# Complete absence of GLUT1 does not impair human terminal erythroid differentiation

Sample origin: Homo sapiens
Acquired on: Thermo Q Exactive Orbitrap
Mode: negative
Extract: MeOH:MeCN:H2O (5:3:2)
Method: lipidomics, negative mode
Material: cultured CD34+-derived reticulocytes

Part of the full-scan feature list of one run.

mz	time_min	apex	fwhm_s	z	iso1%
255.1241	4.60	2.9e4	65	-	-
567.0066	4.60	2.7e4	33	-	-
169.1226	4.60	1.4e4	6	-	-
701.3338	4.61	3.2e4	66	-	-
331.1403	4.61	3.1e4	69	-	-
478.2167	4.61	2.2e4	24	-	-
341.2333	4.61	2.2e4	48	-	-
355.2858	4.61	2.0e4	13	-	-
259.0824	4.61	1.9e4	41	-	-
361.1872	4.61	1.6e4	10	-	-
495.2161	4.61	1.6e4	6	-	-
213.1129	4.62	2.8e4	71	-	-
335.0261	4.62	2.5e4	52	-	-
357.1562	4.62	2.4e4	36	-	-
255.1603	4.62	2.1e4	46	-	-
587.3407	4.62	2.0e4	2	-	-
473.2394	4.62	1.8e4	12	-	-
245.1394	4.62	2.6e4	67	-	-
245.9836	4.62	1.7e4	16	-	-
145.0860	4.62	1.6e4	12	-	-
289.9920	4.62	1.6e4	8	-	-
429.2133	4.63	2.4e4	57	-	-
179.0739	4.63	2.1e4	42	-	-
355.1768	4.63	2.0e4	8	-	-
359.1716	4.64	3.2e4	65	-	-
225.1131	4.64	2.5e4	54	-	-
403.1979	4.64	2.3e4	59	-	-
431.1931	4.64	1.8e4	7	-	-
299.2231	4.64	1.8e4	30	-	-
467.1240	4.64	1.7e4	5	-	-
393.9447	4.64	1.6e4	24	-	-
353.1995	4.64	1.6e4	5	-	-
453.1690	4.65	8.0e4	69	-	-
259.1553	4.65	2.6e4	64	-	-
761.3911	4.65	2.2e4	38	-	-
317.1970	4.65	1.7e4	17	-	-
209.9589	4.65	1.6e4	26	-	-
221.0814	4.65	4.1e4	71	-	-
255.0877	4.65	2.5e4	52	-	-
401.2185	4.65	2.4e4	59	-	-
253.1447	4.65	2.0e4	20	-	-
207.0697	4.65	1.8e4	2	-	-
302.1481	4.65	1.5e4	6	-	-
311.2231	4.65	1.4e4	3	-	-
567.2974	4.66	3.8e4	68	-	-
145.8643	4.66	3.4e4	3	-	-
273.0982	4.66	2.4e4	64	-	-
534.3545	4.66	1.6e4	12	-	-
330.2920	4.66	1.6e4	3	-	-
223.9844	4.66	1.5e4	5	-	-
347.1714	4.66	1.5e4	4	-	-
247.8199	4.66	1.5e4	5	-	-
477.2138	4.67	6.9e4	72	-	-
259.1186	4.67	3.8e4	77	-	-
283.1555	4.67	2.4e4	59	-	-
245.9837	4.67	2.0e4	6	-	-
317.1245	4.67	1.9e4	25	-	-
459.2244	4.67	1.5e4	3	-	-
229.0715	4.67	1.4e4	4	-	-
153.1023	4.67	1.3e4	3	-	-
719.3444	4.68	2.5e4	62	-	-
327.2545	4.68	2.4e4	61	-	-
271.1554	4.68	2.0e4	35	-	-
267.1238	4.68	1.7e4	2	-	-
329.1243	4.68	1.5e4	3	-	-
187.0605	4.68	3.3e4	73	-	-
362.0450	4.68	2.2e4	24	-	-
337.0230	4.68	1.7e4	3	-	-
145.8644	4.69	3.7e4	3	-	-
315.1814	4.70	3.2e4	59	-	-
194.8529	4.70	2.1e4	41	-	-
471.2607	4.70	1.8e4	3	-	-
401.0732	4.70	1.6e4	2	-	-
695.2998	4.70	1.5e4	2	-	-
198.9071	4.70	1.7e5	57	-	-
257.9473	4.70	3.6e4	49	-	-
374.0544	4.70	3.4e4	62	-	-
280.0243	4.70	2.7e4	64	-	-
182.9294	4.71	1.8e5	44	1	13
213.9259	4.71	5.0e4	72	-	-
218.9218	4.71	4.5e4	33	-	-
155.9102	4.71	4.3e4	16	-	-
377.0862	4.71	2.8e4	4	-	-
147.8598	4.71	2.6e4	50	-	-
1157.1705	4.71	2.4e4	54	-	-
194.8771	4.71	2.1e4	5	-	-
347.0354	4.71	1.9e4	3	-	-
249.8169	4.71	1.8e4	5	-	-
404.1048	4.71	1.3e4	2	-	-
211.9289	4.72	1.4e5	72	-	-
193.8535	4.72	9.9e4	53	-	-
244.9653	4.72	9.2e4	44	-	-
220.8727	4.72	8.7e4	36	-	-
143.8675	4.72	7.5e4	57	-	-
195.9326	4.72	7.1e4	5	-	-
194.9551	4.72	5.7e4	5	-	-
222.9518	4.72	4.6e4	27	-	-
197.9059	4.72	4.2e4	24	-	-
186.8863	4.72	4.2e4	12	-	-
203.9996	4.72	3.7e4	10	-	-
157.9073	4.72	3.6e4	49	-	-
249.8920	4.72	2.7e4	31	-	-
179.9548	4.72	2.6e4	5	-	-
195.8506	4.72	2.2e4	43	-	-
674.1840	4.72	2.0e4	6	-	-
220.9204	4.72	1.9e4	14	-	-
152.9356	4.72	1.7e4	3	-	-
127.8724	4.72	1.5e4	7	-	-
192.9580	4.73	1.6e5	4	-	-
190.8586	4.73	1.4e5	68	-	-
219.9773	4.73	1.2e5	5	-	-
174.8282	4.73	1.2e5	4	-	-
192.8558	4.73	1.0e5	67	-	-
212.9271	4.73	8.5e4	38	-	-
176.9802	4.73	6.8e4	4	-	-
213.9055	4.73	4.5e4	32	-	-
231.9434	4.73	4.3e4	7	-	-
434.2187	4.73	3.6e4	12	-	-
132.8667	4.73	3.2e4	4	-	-
392.9653	4.73	3.1e4	3	-	-
190.9854	4.73	2.8e4	6	-	-
188.8832	4.73	2.8e4	49	-	-
197.9296	4.73	2.8e4	8	-	-
179.9021	4.73	2.4e4	3	-	-
219.8753	4.73	2.2e4	15	-	-
199.9013	4.73	2.1e4	3	-	-
206.9213	4.73	2.0e4	3	-	-
134.8638	4.73	2.0e4	2	-	-
262.8835	4.73	1.9e4	2	-	-
187.8743	4.73	1.6e4	2	-	-
210.9310	4.74	1.6e5	33	-	-
197.8517	4.74	9.4e4	4	-	-
144.8653	4.74	7.9e4	69	-	-
237.9502	4.74	7.0e4	28	-	-
195.8547	4.74	6.7e4	4	-	-
236.9920	4.74	6.0e4	3	-	-
146.8624	4.74	5.3e4	68	-	-
217.8779	4.74	5.0e4	15	-	-
204.9242	4.74	4.9e4	4	-	-
244.8968	4.74	4.6e4	5	-	-
220.9957	4.74	4.1e4	5	-	-
176.8254	4.74	4.1e4	5	-	-
199.8494	4.74	3.8e4	5	-	-
177.9049	4.74	3.3e4	3	-	-
239.9456	4.74	3.1e4	31	-	-
202.9870	4.74	3.0e4	4	-	-
214.9237	4.74	2.9e4	27	-	-
171.8845	4.74	2.8e4	4	-	-
178.9776	4.74	2.8e4	5	-	-
215.9016	4.74	2.3e4	31	-	-
320.8420	4.74	2.1e4	2	-	-
169.8336	4.74	1.9e4	3	-	-
293.9327	4.74	1.8e4	2	-	-
237.8614	4.74	1.8e4	2	-	-
201.8476	4.74	1.7e4	2	-	-
209.0790	4.74	1.3e4	2	-	-
316.9792	4.75	1.3e5	3	-	-
299.0065	4.75	1.2e5	3	-	-
238.9688	4.75	9.7e4	5	-	-
317.9767	4.75	7.5e4	3	-	-
283.0290	4.75	7.2e4	3	-	-
381.0097	4.75	5.1e4	3	-	-
341.1093	4.75	5.0e4	5	-	-
271.9411	4.75	4.2e4	5	-	-
399.9798	4.75	3.2e4	2	-	-
319.9537	4.75	2.6e4	2	-	-
301.9812	4.75	2.4e4	2	-	-
274.9622	4.75	2.3e4	2	-	-
211.9191	4.75	2.3e4	3	-	-
365.0320	4.75	2.3e4	2	-	-
356.9651	4.75	1.8e4	2	-	-
374.9380	4.75	1.7e4	2	-	-
175.9617	4.75	1.5e4	3	-	-
158.9811	4.75	1.2e4	2	-	-
243.9530	4.75	1.8e5	10	-	-
398.9823	4.75	7.2e4	3	-	-
168.0019	4.75	5.1e4	4	-	-
280.9787	4.75	4.9e4	3	-	-
180.9229	4.75	4.6e4	4	-	-
362.9823	4.75	4.4e4	2	-	-
185.9105	4.75	4.4e4	10	-	-
318.9742	4.75	4.0e4	3	-	-
480.9855	4.75	3.8e4	3	-	-
225.9944	4.75	3.5e4	3	-	-
390.0013	4.75	3.1e4	2	-	-
198.9752	4.75	2.3e4	2	-	-
337.2368	4.75	2.1e4	17	-	-
244.9528	4.75	2.1e4	8	-	-
240.9783	4.75	2.0e4	2	-	-
472.0040	4.75	1.5e4	4	-	-
127.0002	4.75	1.5e4	2	-	-
223.0199	4.76	1.9e5	3	-	-
387.0267	4.76	1.3e5	3	-	-
282.9485	4.76	6.0e4	3	-	-
469.0297	4.76	4.6e4	4	-	-
181.9371	4.76	4.5e4	1	-	-
305.0598	4.76	3.8e4	2	-	-
345.0159	4.76	3.6e4	6	-	-
261.8785	4.76	3.4e4	1	-	-
288.8978	4.76	3.3e4	2	-	-
172.9572	4.76	3.3e4	2	-	-
307.9982	4.76	3.0e4	2	-	-
400.9776	4.76	2.9e4	2	-	-
320.9717	4.76	2.6e4	2	-	-
154.9465	4.76	2.5e4	4	-	-
285.9230	4.76	2.3e4	4	-	-
174.9536	4.76	2.1e4	6	-	-
263.0128	4.76	2.0e4	3	-	-
427.0187	4.76	1.9e4	6	-	-
365.9567	4.76	1.8e4	2	-	-
347.0116	4.76	1.8e4	2	-	-
171.0266	4.76	1.6e4	3	-	-
832.5128	4.76	1.3e4	8	-	-
551.0327	4.76	1.2e4	2	-	-
200.9447	4.77	7.9e4	2	-	-
816.5772	4.77	4.4e4	4	-	-
818.5923	4.77	3.8e4	4	1	46
176.9486	4.77	3.7e4	2	-	-
183.0040	4.77	2.8e4	46	-	-
182.9207	4.77	2.6e4	4	-	-
181.0089	4.77	2.3e4	2	-	-
761.5826	4.77	2.0e4	2	-	-
840.5751	4.77	1.9e4	6	-	-
764.5250	4.77	1.5e4	4	-	-
738.5085	4.77	1.4e4	6	-	-
156.9801	4.77	9.0e4	10	-	-
226.9943	4.77	5.9e4	8	-	-
236.9160	4.77	3.7e4	2	-	-
213.0765	4.77	3.1e4	70	-	-
1138.1206	4.77	2.9e4	2	-	-
156.9420	4.77	2.8e4	2	-	-
142.9431	4.77	2.1e4	6	-	-
161.0994	4.77	1.8e4	4	-	-
272.8835	4.77	1.5e4	3	-	-
227.9896	4.77	1.4e4	8	-	-
178.9443	4.77	1.4e4	2	-	-
199.8966	4.78	6.4e4	4	-	-
274.8795	4.78	6.3e4	4	-	-
201.8923	4.78	4.3e4	4	-	-
354.8521	4.78	2.5e4	2	-	-
174.9333	4.78	2.4e4	6	-	-
273.1711	4.78	1.2e4	4	-	-
245.0666	4.78	1.2e4	6	-	-
242.0054	4.78	1.1e4	4	-	-
196.9010	4.79	1.4e5	4	-	-
278.8713	4.79	4.6e4	4	-	-
1138.2860	4.79	2.7e4	2	-	-
197.9010	4.79	2.1e4	3	-	-
1386.9394	4.79	1.8e4	6	-	-
229.0716	4.79	1.7e4	8	-	-
185.0449	4.79	1.2e4	7	-	-
303.1088	4.79	1.2e4	3	-	-
1386.6879	4.79	1.9e4	3	2	93
261.0982	4.79	1.4e4	9	-	-
182.9496	4.79	1.2e4	7	-	-
301.2022	4.79	1.0e4	4	-	-
836.5452	4.80	5.3e4	6	1	44
482.2547	4.80	4.6e4	4	2	48
145.0496	4.80	3.5e4	8	-	-
263.0718	4.80	2.5e4	4	-	-
247.0823	4.80	1.9e4	7	-	-
387.9562	4.80	1.7e4	4	-	-
788.5460	4.80	1.6e4	6	-	-
750.5449	4.80	1.4e4	4	-	-
215.0557	4.80	1.1e4	8	-	-
189.0398	4.80	1.1e4	6	-	-
357.2284	4.80	9.8e3	2	-	-
222.8406	4.80	9.7e3	6	-	-
297.2800	4.80	8.9e3	9	-	-
378.2417	4.81	1.7e5	5	1	24
231.0872	4.81	1.0e5	6	1	13
277.8745	4.81	6.5e4	5	-	-
380.2575	4.81	4.3e4	6	-	-
838.5605	4.81	3.9e4	6	1	54
159.0653	4.81	3.7e4	13	-	-
835.5335	4.81	2.7e4	7	-	-
376.2260	4.81	2.7e4	5	-	-
131.0338	4.81	2.6e4	6	-	-
217.0713	4.81	1.4e4	6	-	-
275.1139	4.81	1.3e4	8	-	-
144.0444	4.81	1.3e4	12	-	-
164.8882	4.81	1.1e4	2	-	-
311.2231	4.81	9.0e3	4	-	-
810.5300	4.81	1.8e5	7	1	49
221.0244	4.81	1.2e5	6	-	-
282.2520	4.81	4.1e4	10	1	24
221.0608	4.81	2.5e4	5	-	-
263.0354	4.81	2.4e4	5	-	-
340.9405	4.81	2.4e4	5	-	-
203.0556	4.81	1.7e4	8	-	-
175.0604	4.81	1.1e4	6	-	-
359.1715	4.81	1.1e4	2	-	-
786.5301	4.81	1.0e4	3	-	-
249.9557	4.81	9.9e3	9	-	-
261.1498	4.81	9.8e3	12	-	-
410.9875	4.82	2.0e4	7	-	-
352.8563	4.82	1.5e4	3	-	-
411.0240	4.82	1.4e4	5	-	-
189.0762	4.82	1.3e4	7	-	-
331.9954	4.82	1.2e4	5	-	-
1387.4394	4.82	1.1e4	3	-	-
551.0325	4.82	1.0e4	2	-	-
816.1796	4.82	9.4e3	10	-	-
154.0976	4.82	9.3e3	3	-	-
255.2277	4.82	2.8e4	3	-	-
808.5141	4.82	1.9e4	7	-	-
255.2221	4.82	1.6e4	9	-	-
329.0208	4.82	1.6e4	5	-	-
277.1652	4.82	9.1e3	9	-	-
351.2178	4.82	8.9e3	6	-	-
834.5302	4.83	4.8e4	6	-	-
247.0175	4.83	1.8e4	7	-	-
217.9008	4.83	1.8e4	8	-	-
141.0909	4.83	1.4e4	10	-	-
246.9811	4.84	4.3e4	8	-	-
328.9845	4.84	3.3e4	7	-	-
179.0134	4.84	3.3e4	8	-	-
352.9458	4.84	1.3e4	7	-	-
286.9739	4.84	1.3e4	8	-	-
204.9702	4.84	8.8e3	7	-	-
331.9591	4.85	1.9e4	7	-	-
254.2207	4.85	1.2e4	10	-	-
364.9610	4.85	1.1e4	6	-	-
1160.1661	4.85	9.5e3	8	-	-
803.1063	4.85	9.4e3	7	-	-
127.0388	4.85	8.9e3	9	-	-
270.9426	4.85	1.3e4	7	-	-
289.9485	4.85	9.5e3	6	-	-
352.9820	4.85	9.2e3	2	-	-
256.1999	4.85	7.0e3	5	-	-
243.1964	4.86	9.1e3	6	-	-
311.2957	4.86	8.8e3	4	-	-
1085.1294	4.86	1.1e4	8	-	-
949.1630	4.86	8.4e3	3	-	-
345.1555	4.86	6.2e3	2	-	-
249.1859	4.88	9.6e3	6	-	-
1029.1561	4.88	8.8e3	3	-	-
323.1865	4.88	7.8e3	6	-	-
194.0816	4.88	7.1e3	4	-	-
878.1267	4.88	9.7e3	4	-	-
279.1602	4.89	1.2e4	10	-	-
281.1757	4.89	7.2e3	5	-	-
189.0397	4.89	6.3e3	2	-	-
307.1553	4.90	9.9e3	6	-	-
209.0814	4.90	8.6e3	5	-	-
1086.1282	4.90	7.6e3	4	-	-
367.2128	4.90	1.5e4	7	-	-
325.1658	4.90	1.2e4	8	-	-
237.1132	4.90	9.9e3	7	-	-
192.9108	4.90	8.2e3	4	-	-
367.9354	4.90	6.5e3	2	-	-
259.0225	4.91	7.0e3	4	-	-
562.9063	4.92	9.7e3	6	-	-
949.1633	4.92	8.1e3	2	-	-
337.2365	4.92	7.9e3	4	-	-
277.1965	4.92	6.1e3	3	-	-
311.2230	4.93	9.5e3	6	-	-
200.1367	4.94	6.8e3	6	-	-
283.0287	4.94	8.2e3	4	-	-
804.1059	4.94	7.2e3	2	-	-
727.1077	4.95	8.0e3	7	-	-
242.1396	4.97	8.4e3	3	-	-
